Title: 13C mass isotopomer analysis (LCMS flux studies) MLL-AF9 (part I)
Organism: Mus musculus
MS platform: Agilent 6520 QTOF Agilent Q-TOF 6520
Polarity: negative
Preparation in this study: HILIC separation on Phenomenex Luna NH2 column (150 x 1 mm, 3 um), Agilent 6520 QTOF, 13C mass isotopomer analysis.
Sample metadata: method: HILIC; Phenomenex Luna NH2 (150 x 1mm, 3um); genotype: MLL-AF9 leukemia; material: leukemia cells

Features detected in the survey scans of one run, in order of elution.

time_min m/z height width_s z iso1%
2.32 659.198 4.3e3 6 - -
2.32 491.352 3.7e3 6 - -
2.32 236.177 3.6e3 4 - -
2.32 211.079 3.3e3 8 - -
2.32 539.142 3.2e3 7 - -
2.32 581.073 3.0e3 7 - -
2.32 593.129 2.9e3 5 - -
2.32 306.153 2.1e3 4 - -
2.32 93.034 1.6e3 7 - -
2.34 572.316 5.3e3 4 - -
2.34 579.339 5.1e3 5 - -
2.34 538.346 4.9e3 4 - -
2.34 452.282 4.9e3 5 - -
2.34 327.030 4.6e3 7 - -
2.34 281.247 4.5e3 7 - -
2.34 626.351 4.1e3 3 - -
2.34 224.068 4.0e3 5 - -
2.34 628.369 3.7e3 6 - -
2.34 513.320 2.8e3 5 - -
2.34 241.081 2.7e3 10 - -
2.34 483.311 2.7e3 5 - -
2.34 894.943 2.6e3 4 - -
2.34 944.942 2.5e3 5 - -
2.34 794.949 2.5e3 5 - -
2.34 227.200 2.0e3 7 - -
2.34 624.385 1.8e3 4 - -
2.34 372.162 1.8e3 5 - -
2.34 994.942 1.7e3 5 - -
2.34 610.398 1.7e3 9 - -
2.34 168.042 1.4e3 6 - -
2.36 1037.671 4.7e3 5 1 52
2.36 1079.684 3.5e3 5 1 57
2.36 844.948 2.6e3 6 - -
2.36 1077.688 2.4e3 4 - -
2.36 464.313 2.3e3 6 - -
2.36 744.955 2.2e3 6 - -
2.36 1065.696 2.1e3 5 - -
2.36 125.035 1.9e3 5 - -
2.36 644.961 1.8e3 8 - -
2.36 632.266 1.3e3 7 - -
2.37 1081.693 4.2e3 6 1 59
2.37 680.449 3.3e3 7 - -
2.37 574.309 3.2e3 5 - -
2.37 296.080 2.9e3 7 - -
2.37 694.956 2.0e3 6 - -
2.37 606.230 1.7e3 4 - -
2.37 512.341 1.6e3 5 - -
2.37 164.033 1.3e3 5 - -
2.37 594.964 1.3e3 10 - -
2.39 134.047 6.0e3 8 - -
2.39 616.291 3.8e3 8 - -
2.39 590.257 3.8e3 6 1 41
2.39 356.103 3.5e3 8 - -
2.39 824.530 2.7e3 8 - -
2.39 576.285 2.0e3 4 1 40
2.39 336.266 1.9e3 11 - -
2.39 730.558 1.3e3 18 - -
2.41 618.290 2.9e3 8 - -
2.41 826.531 2.3e3 15 - -
2.41 374.137 1.7e3 6 - -
2.41 706.465 1.6e3 6 - -
2.41 852.560 1.5e3 9 - -
2.41 430.972 1.4e3 15 - -
2.41 494.967 1.3e3 8 - -
2.42 588.371 4.2e3 10 1 35
2.42 682.425 3.7e3 11 1 35
2.42 756.500 3.2e3 12 - -
2.42 758.496 2.6e3 7 - -
2.42 777.558 1.8e3 49 - -
2.42 793.581 1.6e3 14 - -
2.44 790.593 5.6e3 33 - -
2.44 586.363 4.0e3 12 1 39
2.44 614.399 2.3e3 7 - -
2.44 305.080 2.2e3 7 - -
2.44 708.444 2.1e3 9 - -
2.44 612.412 1.7e3 5 - -
2.46 862.649 2.9e3 28 1 59
2.46 645.446 2.0e3 24 1 42
2.46 539.252 1.9e3 15 - -
2.46 517.148 1.7e3 102 - -
2.46 620.427 1.5e3 20 - -
2.46 280.982 1.4e3 12 - -
2.46 674.506 1.4e3 20 - -
2.46 833.572 1.3e3 10 - -
2.47 806.577 6.0e3 19 1 49
2.47 845.630 5.2e3 52 - -
2.47 702.538 4.3e3 99 - -
2.47 776.558 2.9e3 11 - -
2.47 758.500 2.5e3 25 1 52
2.47 766.530 2.2e3 17 1 65
2.47 497.250 1.8e3 6 - -
2.47 647.461 1.8e3 26 - -
2.47 153.992 1.7e3 18 - -
2.47 673.477 1.5e3 20 - -
2.49 752.548 5.5e3 102 - -
2.49 796.534 2.2e3 6 - -
2.49 263.045 2.1e3 19 - -
2.49 670.422 2.1e3 15 - -
2.49 734.461 1.7e3 10 1 72
2.51 489.275 5.4e3 7 1 27
2.51 619.428 2.4e3 27 - -
2.51 703.532 2.1e3 16 - -
2.51 675.499 1.8e3 15 - -
2.51 330.977 1.4e3 11 - -
2.51 112.021 1.3e3 13 - -
2.52 834.601 3.5e3 11 1 55
2.52 768.544 3.1e3 17 1 58
2.52 642.428 2.4e3 13 1 35
2.52 816.600 2.1e3 10 - -
2.52 433.139 2.0e3 5 - -
2.52 864.652 1.5e3 15 - -
2.54 424.305 2.6e3 13 - -
2.54 349.240 2.2e3 7 - -
2.56 653.300 5.1e3 7 1 41
2.56 335.225 3.8e3 6 - -
2.56 351.221 3.0e3 8 - -
2.56 365.244 2.0e3 15 - -
2.56 443.234 1.8e3 39 - -
2.56 572.381 1.7e3 12 - -
2.56 552.273 1.6e3 6 - -
2.56 881.504 1.6e3 4 - -
2.57 852.552 1.4e3 17 - -
2.57 773.487 1.3e3 5 - -
2.57 696.439 1.3e3 16 1 56
2.57 624.414 1.3e3 14 - -
2.59 381.234 5.3e3 7 1 22
2.59 258.920 3.2e3 26 - -
2.59 368.242 2.0e3 16 - -
2.59 232.923 1.7e3 23 - -
2.61 794.530 4.0e3 17 1 46
2.61 425.258 2.8e3 8 - -
2.61 775.460 2.2e3 6 - -
2.61 469.282 1.6e3 5 - -
2.61 485.283 1.4e3 8 - -
2.61 858.567 1.3e3 10 - -
2.61 208.933 1.3e3 71 - -
2.62 504.272 3.9e3 6 1 38
2.62 368.974 2.3e3 7 - -
2.62 669.292 1.7e3 13 1 41
2.62 411.242 1.6e3 8 - -
2.62 850.625 1.5e3 8 - -
2.62 860.593 1.5e3 36 - -
2.62 777.545 1.4e3 13 - -
2.62 411.106 1.2e3 20 - -
2.64 247.040 3.7e3 19 - -
2.64 834.590 3.6e3 31 - -
2.64 250.144 3.6e3 7 - -
2.64 809.527 3.0e3 9 - -
2.64 798.514 1.8e3 15 - -
2.64 130.992 1.7e3 32 - -
2.66 397.225 3.2e3 8 - -
2.66 835.549 3.2e3 8 - -
2.66 815.490 2.9e3 7 - -
2.66 249.974 1.4e3 29 - -
2.66 599.375 1.3e3 20 1 61
2.67 660.570 2.6e3 7 - -
2.67 466.154 1.5e3 9 - -
2.67 480.300 1.3e3 7 - -
2.69 684.437 5.3e3 18 1 48
2.69 417.211 3.2e3 8 1 27
2.69 837.550 2.2e3 20 - -
2.69 708.472 1.7e3 12 - -
2.71 785.520 2.7e3 46 - -
2.71 349.205 2.4e3 8 - -
2.71 420.091 2.3e3 8 - -
2.71 821.606 2.2e3 8 - -
2.71 675.493 1.2e3 65 - -
2.71 759.491 1.2e3 10 - -
2.72 283.062 4.6e3 6 - -
2.72 708.481 1.9e3 15 - -
2.72 121.030 1.3e3 29 - -
2.74 710.454 5.8e3 22 1 45
2.74 302.065 4.9e3 30 1 26
2.74 583.268 3.3e3 7 1 45
2.74 787.517 2.8e3 16 1 64
2.74 823.589 1.8e3 29 - -
2.76 765.471 4.2e3 11 - -
2.76 526.292 4.1e3 10 1 35
2.76 528.304 2.6e3 8 - -
2.76 766.495 2.5e3 6 - -
2.76 734.497 2.1e3 29 - -
2.77 303.231 3.7e3 10 1 29
2.77 786.524 3.0e3 54 - -
2.77 729.556 2.6e3 70 - -
2.77 251.131 1.7e3 7 - -
2.77 383.140 1.5e3 8 - -
2.79 569.252 5.8e3 8 1 39
2.79 729.473 5.1e3 11 - -
2.79 465.151 4.3e3 26 - -
2.79 836.564 2.6e3 13 - -
2.79 558.239 2.2e3 9 1 44
2.79 835.578 1.9e3 5 - -
2.79 472.341 1.9e3 7 - -
2.79 809.546 1.6e3 14 - -
2.81 406.261 3.6e3 9 - -
2.81 703.468 2.7e3 6 - -
2.81 435.318 1.9e3 19 - -
2.81 741.475 1.8e3 12 - -
2.81 761.505 1.8e3 12 - -
2.82 304.062 2.5e3 28 - -
2.82 369.123 1.7e3 7 - -
2.82 590.447 1.3e3 12 1 52
2.84 488.314 5.9e3 10 1 37
2.84 843.628 5.4e3 58 - -
2.84 504.307 3.6e3 11 1 35
2.84 536.247 3.3e3 10 1 27
2.84 235.181 1.6e3 8 - -
2.84 807.557 1.4e3 8 - -
2.86 390.268 4.6e3 5 - -
2.86 465.156 4.3e3 21 - -
2.86 768.514 3.8e3 4 - -
2.86 806.566 2.8e3 35 - -
2.86 805.503 2.7e3 10 - -
2.86 520.257 2.3e3 9 1 37
2.86 899.588 1.8e3 5 1 62
2.86 474.365 1.5e3 4 - -
2.86 337.185 1.4e3 11 - -
2.86 552.219 1.4e3 6 - -
2.86 434.266 1.4e3 6 - -
2.86 941.598 1.4e3 9 - -
2.86 937.572 1.3e3 8 - -
2.86 200.053 1.3e3 10 - -
2.87 915.584 3.0e3 8 1 60
2.87 321.173 1.7e3 8 - -
2.89 541.227 4.4e3 6 - -
2.89 691.455 3.7e3 11 1 43
2.89 873.575 3.6e3 8 1 65
2.89 943.617 2.9e3 7 - -
2.89 959.611 2.3e3 9 1 66
2.89 835.596 1.7e3 25 - -
2.89 686.458 1.6e3 10 - -
2.89 957.596 1.3e3 6 1 67
2.89 913.567 1.3e3 6 - -
2.91 196.037 5.8e3 12 - -
2.91 510.233 5.0e3 13 - -
2.91 604.460 3.9e3 12 1 35
2.91 889.571 3.7e3 9 1 69
2.91 490.331 3.4e3 12 1 37
2.91 506.324 2.8e3 20 1 34
2.91 496.249 2.8e3 11 1 34
2.91 901.608 2.6e3 10 1 48
2.91 516.341 1.9e3 8 - -
2.91 931.590 1.8e3 8 1 48
2.91 239.237 1.7e3 11 - -
2.91 939.580 1.6e3 9 - -
2.92 323.168 2.6e3 13 - -
2.92 245.065 2.0e3 24 - -
2.92 322.164 1.8e3 9 - -
2.94 933.597 5.4e3 8 1 54
2.94 945.631 4.1e3 9 1 57
2.94 760.515 3.6e3 27 1 62
2.94 554.242 3.0e3 14 - -
2.94 140.013 2.4e3 12 - -
2.94 704.485 2.1e3 11 - -
2.94 905.577 1.9e3 9 - -
2.94 304.066 1.8e3 10 - -
2.94 875.596 1.4e3 13 - -
2.94 703.518 1.4e3 8 - -
2.94 362.236 1.3e3 7 - -
2.94 871.543 1.3e3 19 - -
2.94 283.133 1.3e3 6 - -
2.96 522.273 3.5e3 13 - -
2.96 512.230 2.2e3 15 - -
2.96 534.353 1.7e3 14 - -
2.96 735.491 1.6e3 16 - -
2.96 574.450 1.5e3 10 - -
2.97 309.155 1.8e3 9 - -
2.97 345.093 1.4e3 20 - -
2.97 277.174 1.3e3 12 - -
2.99 705.491 1.4e3 13 - -
3.01 618.476 3.5e3 15 - -
3.01 209.083 2.5e3 10 - -
3.01 508.337 2.4e3 21 - -
3.01 619.463 1.9e3 11 1 44
3.01 515.154 1.8e3 7 - -
3.02 355.286 3.7e3 9 - -
3.02 763.505 2.9e3 34 - -
3.02 391.278 2.0e3 6 - -
3.02 564.348 1.5e3 15 1 53
3.02 686.468 1.4e3 17 - -
3.04 731.500 3.5e3 17 1 53
3.04 424.249 3.3e3 12 - -
3.04 661.536 2.0e3 11 - -
3.04 245.056 1.9e3 9 - -
3.04 732.502 1.7e3 10 - -
3.04 837.568 1.5e3 39 - -
3.06 249.150 4.2e3 13 1 20
3.06 730.509 3.5e3 28 - -
3.06 368.257 3.0e3 12 - -
3.06 404.241 1.7e3 12 - -
3.07 845.539 5.0e3 18 - -
3.07 331.263 3.4e3 12 - -
3.07 757.513 2.3e3 21 - -
3.07 466.157 2.1e3 11 - -
3.07 172.957 1.9e3 55 - -
3.07 739.486 1.8e3 27 1 57
3.07 524.286 1.5e3 7 - -
3.09 358.242 4.6e3 11 - -
3.09 370.277 4.4e3 11 1 38
3.09 342.245 2.7e3 12 - -
3.09 369.248 2.2e3 16 - -
3.09 283.110 2.0e3 6 - -
3.09 408.253 1.7e3 21 - -
3.09 372.260 1.4e3 7 - -
3.09 788.526 1.3e3 18 - -
3.11 328.233 5.4e3 14 - -
3.11 465.161 5.1e3 10 - -
3.11 269.057 1.6e3 7 - -
3.11 445.134 1.6e3 21 - -
3.11 372.264 1.5e3 11 - -
3.11 588.465 1.3e3 21 - -
3.11 765.507 1.3e3 13 - -
3.12 325.278 4.8e3 14 - -
3.12 251.095 4.7e3 10 - -
3.12 406.252 3.4e3 12 - -
3.12 363.214 2.4e3 10 - -
3.12 391.287 2.1e3 76 - -
3.12 809.536 1.6e3 33 - -
3.12 345.090 1.4e3 10 - -
3.14 762.494 3.4e3 43 - -
3.14 834.585 2.4e3 21 - -
3.14 335.291 2.2e3 13 - -
3.14 378.225 1.7e3 10 - -
3.14 364.209 1.6e3 15 - -
3.14 339.322 1.3e3 8 - -
3.16 492.344 4.7e3 20 - -
3.16 353.307 2.5e3 16 1 29
3.16 518.359 2.2e3 9 - -
3.16 397.299 2.0e3 13 - -
3.16 445.336 1.9e3 11 - -
3.16 367.352 1.4e3 15 - -
3.16 230.985 1.3e3 40 - -
3.17 401.321 6.0e3 27 - -
3.17 443.325 2.4e3 9 - -
3.17 544.373 2.1e3 19 - -
3.17 838.554 1.8e3 11 - -
3.17 326.281 1.4e3 6 - -
3.17 778.540 1.3e3 18 - -
3.17 416.286 1.3e3 8 - -
3.19 337.310 4.6e3 12 - -
3.19 748.507 3.3e3 21 1 53
3.19 339.208 2.7e3 12 - -
3.19 710.489 2.3e3 4 - -
3.19 295.261 1.8e3 11 - -
3.19 767.501 1.5e3 15 - -
3.19 343.251 1.3e3 15 - -
3.21 119.035 3.9e3 145 - -
3.21 407.350 2.9e3 15 1 34
3.21 512.333 2.7e3 13 - -
3.21 756.518 2.5e3 19 - -
3.21 692.459 2.1e3 18 - -
3.21 341.216 1.9e3 12 - -
3.21 371.286 1.4e3 11 - -
3.22 836.566 2.6e3 33 - -
3.22 301.216 1.8e3 11 - -
3.22 171.134 1.7e3 11 - -
3.22 402.324 1.7e3 15 - -
3.22 665.438 1.7e3 16 - -
3.24 465.156 5.2e3 18 - -
3.24 689.427 3.9e3 11 1 53
3.24 792.561 2.4e3 40 - -
3.24 271.226 2.2e3 13 - -
3.24 409.269 2.1e3 19 - -
3.24 317.223 1.9e3 13 - -
3.24 377.236 1.7e3 9 - -
3.24 409.365 1.7e3 9 - -
3.24 754.522 1.6e3 54 - -
3.24 321.075 1.5e3 48 - -
3.24 803.467 1.2e3 14 - -
3.26 495.348 4.8e3 12 1 38
3.26 691.452 4.1e3 15 - -
3.26 267.232 3.0e3 14 - -
3.26 711.505 2.3e3 42 - -
3.26 493.336 2.0e3 12 - -
3.26 687.411 1.4e3 17 1 60
3.26 569.370 1.3e3 10 - -
3.27 383.351 4.2e3 14 1 29
3.27 121.029 3.2e3 13 - -
3.27 600.234 2.5e3 31 1 52
3.27 777.543 1.3e3 39 - -
3.27 291.210 1.3e3 11 - -
3.29 709.504 4.5e3 40 - -
3.29 819.623 2.9e3 30 - -
3.29 403.306 2.7e3 8 - -
3.29 386.272 2.6e3 17 - -
3.29 733.540 2.5e3 13 - -
3.29 808.542 2.1e3 9 - -
3.29 806.572 2.0e3 13 - -
3.29 661.538 1.8e3 5 - -
3.29 788.513 1.7e3 10 - -
3.29 518.355 1.6e3 12 - -
3.29 619.438 1.4e3 51 - -
3.31 467.320 5.0e3 13 1 43
3.31 359.117 3.0e3 19 - -
3.31 661.398 2.8e3 12 1 47
3.31 791.553 2.2e3 14 - -
3.31 337.235 1.4e3 14 - -
3.31 778.532 1.3e3 10 - -
3.32 756.524 2.3e3 24 - -
3.32 261.252 1.8e3 15 - -
